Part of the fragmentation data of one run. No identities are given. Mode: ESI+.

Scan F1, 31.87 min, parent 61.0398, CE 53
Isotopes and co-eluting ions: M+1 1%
33-100%: 61.0401
0-8%: 52.2064

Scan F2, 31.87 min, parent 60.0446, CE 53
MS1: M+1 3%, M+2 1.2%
33-100%: 60.0449
0-8%: 56.2811, 56.2837, 56.5149

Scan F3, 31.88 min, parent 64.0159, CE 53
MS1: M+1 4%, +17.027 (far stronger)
33-100%: 50.2060, 53.9071

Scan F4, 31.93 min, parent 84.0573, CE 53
33-100%: 56.0500, 58.8923, 74.0973

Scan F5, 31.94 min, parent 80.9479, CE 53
33-100%: 54.0343
8-33%: 53.9980
0-8%: 53.9097, 59.9805

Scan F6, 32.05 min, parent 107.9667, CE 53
33-100%: 50.7534

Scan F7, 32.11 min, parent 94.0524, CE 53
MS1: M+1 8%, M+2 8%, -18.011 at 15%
33-100%: 51.9025, 54.0343, 61.1336, 65.2295, 72.2393

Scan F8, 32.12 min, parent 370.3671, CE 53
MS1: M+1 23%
33-100%: 76.9614, 310.9412, 325.6893, 370.3661

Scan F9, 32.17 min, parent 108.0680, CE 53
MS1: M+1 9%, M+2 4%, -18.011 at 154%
33-100%: 51.7283, 57.3012, 61.0148

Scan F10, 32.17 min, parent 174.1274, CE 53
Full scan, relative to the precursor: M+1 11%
33-100%: 67.0467, 91.0541, 92.9247, 96.9086, 147.1554, 174.1299

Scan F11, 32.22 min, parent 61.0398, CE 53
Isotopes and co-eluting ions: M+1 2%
33-100%: 61.0401
0-8%: 55.7632, 56.4819, 58.4187

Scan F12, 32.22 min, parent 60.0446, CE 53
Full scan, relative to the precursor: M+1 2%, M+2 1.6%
33-100%: 60.0449
0-8%: 52.1597, 56.3529

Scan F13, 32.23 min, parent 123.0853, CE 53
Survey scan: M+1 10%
33-100%: 123.0860
8-33%: 79.4830, 80.0498
0-8%: 50.6077

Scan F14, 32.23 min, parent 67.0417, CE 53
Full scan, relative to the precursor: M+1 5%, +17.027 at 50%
33-100%: 54.1579, 55.6293, 57.4714, 60.0760

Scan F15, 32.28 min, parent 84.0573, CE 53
33-100%: 51.1905, 53.9880, 56.0500, 68.7165

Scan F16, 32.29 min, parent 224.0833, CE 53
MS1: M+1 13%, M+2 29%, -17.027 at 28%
33-100%: 56.9427, 72.9374, 113.9641, 125.0159
8-33%: 51.9568, 90.9481, 99.0651, 131.9745, 159.9699

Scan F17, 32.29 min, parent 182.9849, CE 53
33-100%: 52.3159, 53.1321, 57.4490, 59.7617, 59.9306, 63.6587, 87.3942, 91.2614, 91.9510, 94.2387, 154.4983, 174.4566

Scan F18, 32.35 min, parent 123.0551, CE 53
33-100%: 80.0497, 123.0557

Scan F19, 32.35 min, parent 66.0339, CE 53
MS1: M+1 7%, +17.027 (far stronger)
33-100%: 66.0341
8-33%: 62.5435

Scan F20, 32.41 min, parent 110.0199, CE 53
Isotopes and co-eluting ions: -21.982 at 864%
33-100%: 67.6094, 74.6465

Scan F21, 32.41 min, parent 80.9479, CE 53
33-100%: 54.0344
8-33%: 53.9979
0-8%: 50.0022, 64.8938

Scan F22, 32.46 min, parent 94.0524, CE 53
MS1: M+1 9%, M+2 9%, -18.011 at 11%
33-100%: 69.0567, 79.0337, 91.9487, 91.9540

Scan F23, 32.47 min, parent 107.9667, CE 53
33-100%: 55.0051, 60.1315

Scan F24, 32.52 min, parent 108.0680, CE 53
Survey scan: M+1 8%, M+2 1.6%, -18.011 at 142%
33-100%: 55.0225, 55.5443, 63.3323, 78.3043, 79.5786, 95.2108

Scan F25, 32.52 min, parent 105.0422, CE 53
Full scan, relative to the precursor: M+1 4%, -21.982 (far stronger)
33-100%: 54.8978

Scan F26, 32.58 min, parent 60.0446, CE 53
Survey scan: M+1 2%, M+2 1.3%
33-100%: 60.0448
0-8%: 50.7847, 53.6012, 53.7179

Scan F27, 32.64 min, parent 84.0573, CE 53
33-100%: 56.0500, 56.5009, 58.6980, 66.8276, 67.2969, 67.6338

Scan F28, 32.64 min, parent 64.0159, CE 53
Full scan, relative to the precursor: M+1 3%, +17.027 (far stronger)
33-100%: 54.0143, 64.0185

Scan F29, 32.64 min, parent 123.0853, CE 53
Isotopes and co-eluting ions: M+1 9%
33-100%: 123.0859
8-33%: 53.1528, 53.6168, 55.4231, 59.4183, 75.5752, 80.0498, 118.6272

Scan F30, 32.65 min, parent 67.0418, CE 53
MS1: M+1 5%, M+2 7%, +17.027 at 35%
33-100%: 58.9469

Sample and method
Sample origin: Rattus norvegicus
MS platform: Thermo Q Exactive Orbitrap
Study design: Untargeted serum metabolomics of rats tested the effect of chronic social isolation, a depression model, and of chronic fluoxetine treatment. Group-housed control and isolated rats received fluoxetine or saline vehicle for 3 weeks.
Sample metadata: health: chronic social isolation (depression model); dose: 15 mg/kg/day; material: serum; treatment: fluoxetine; time: 3 weeks treatment
Project: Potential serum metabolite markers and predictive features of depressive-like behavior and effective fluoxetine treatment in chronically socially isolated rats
